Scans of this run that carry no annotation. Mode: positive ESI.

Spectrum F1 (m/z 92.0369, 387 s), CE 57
strong (>30%): 52.0183 58.0278 59.4285 59.6197

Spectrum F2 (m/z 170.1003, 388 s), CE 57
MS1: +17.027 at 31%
strong (>30%): 170.1002
medium (5-30%): 53.0388 93.0572 95.0490 97.0839 127.0942
weak (<5%): 55.9347 65.0385 92.0496 105.0451 110.0916 111.0793 141.0009 143.0899

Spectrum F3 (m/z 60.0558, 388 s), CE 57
strong (>30%): 60.0446 60.0555 60.0639

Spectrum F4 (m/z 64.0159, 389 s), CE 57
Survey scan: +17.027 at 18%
strong (>30%): 51.8335 52.1465 57.9239

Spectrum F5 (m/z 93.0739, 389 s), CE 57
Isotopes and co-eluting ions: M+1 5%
strong (>30%): 54.7564 63.5779 63.7633 64.8378 64.9552 65.7845 79.1536 91.0914

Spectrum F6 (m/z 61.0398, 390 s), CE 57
strong (>30%): 61.0398

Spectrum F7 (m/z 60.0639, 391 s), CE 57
strong (>30%): 60.0446 60.0556 60.0639

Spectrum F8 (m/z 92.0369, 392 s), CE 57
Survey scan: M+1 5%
strong (>30%): 52.0184 57.2320 58.9986 63.4710 68.5824

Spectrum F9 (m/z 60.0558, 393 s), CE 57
strong (>30%): 60.0446 60.0555 60.0639
weak (<5%): 58.6009

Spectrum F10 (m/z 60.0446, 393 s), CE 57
strong (>30%): 60.0446
medium (5-30%): 56.1434

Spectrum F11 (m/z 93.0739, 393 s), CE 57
strong (>30%): 59.8380 73.7802

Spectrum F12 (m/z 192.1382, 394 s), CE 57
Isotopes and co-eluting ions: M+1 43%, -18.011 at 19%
strong (>30%): 192.1385
medium (5-30%): 72.0198 74.9877 77.3538 165.4783 174.4786

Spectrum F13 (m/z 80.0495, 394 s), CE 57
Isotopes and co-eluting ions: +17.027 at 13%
strong (>30%): 80.0495
weak (<5%): 51.3861

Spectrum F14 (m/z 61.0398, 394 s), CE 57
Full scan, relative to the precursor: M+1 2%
strong (>30%): 61.0398
weak (<5%): 53.2031 54.6344 56.9625

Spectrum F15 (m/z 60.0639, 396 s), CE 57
strong (>30%): 60.0639
weak (<5%): 53.5253

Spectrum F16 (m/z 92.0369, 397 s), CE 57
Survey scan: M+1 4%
strong (>30%): 52.0187 55.7613 59.4321 67.0952 78.2694

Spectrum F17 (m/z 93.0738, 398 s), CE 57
strong (>30%): 77.4013 84.3602

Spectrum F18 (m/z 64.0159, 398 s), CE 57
strong (>30%): 51.2097

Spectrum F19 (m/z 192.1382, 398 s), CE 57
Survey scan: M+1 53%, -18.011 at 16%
strong (>30%): 192.1382
medium (5-30%): 82.3420 94.0656 95.6277 104.4459 124.1995 149.6660

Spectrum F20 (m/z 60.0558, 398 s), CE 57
strong (>30%): 60.0554
medium (5-30%): 53.5389

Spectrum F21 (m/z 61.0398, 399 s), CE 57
strong (>30%): 61.0398
weak (<5%): 59.5660

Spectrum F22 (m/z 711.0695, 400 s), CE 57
strong (>30%): 283.0503 285.0478 287.0439 338.0494

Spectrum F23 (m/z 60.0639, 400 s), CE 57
strong (>30%): 60.0639
weak (<5%): 58.1745

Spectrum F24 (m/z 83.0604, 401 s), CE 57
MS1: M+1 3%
strong (>30%): 83.0604
medium (5-30%): 75.9211

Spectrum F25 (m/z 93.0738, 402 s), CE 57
strong (>30%): 67.4491 87.4140

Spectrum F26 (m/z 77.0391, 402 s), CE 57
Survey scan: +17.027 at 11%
strong (>30%): 51.0232 77.0384
medium (5-30%): 53.0388

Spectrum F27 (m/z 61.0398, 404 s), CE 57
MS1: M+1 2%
strong (>30%): 61.0398

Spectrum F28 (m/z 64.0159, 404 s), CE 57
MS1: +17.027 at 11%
strong (>30%): 58.5181 61.4362

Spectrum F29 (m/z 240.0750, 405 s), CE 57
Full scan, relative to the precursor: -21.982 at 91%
strong (>30%): 240.0756
medium (5-30%): 69.7393 93.5715 148.6367

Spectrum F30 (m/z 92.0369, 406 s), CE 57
strong (>30%): 52.0183

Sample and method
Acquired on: Thermo Q Exactive HF hybrid Orbitrap
Run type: blank
Study: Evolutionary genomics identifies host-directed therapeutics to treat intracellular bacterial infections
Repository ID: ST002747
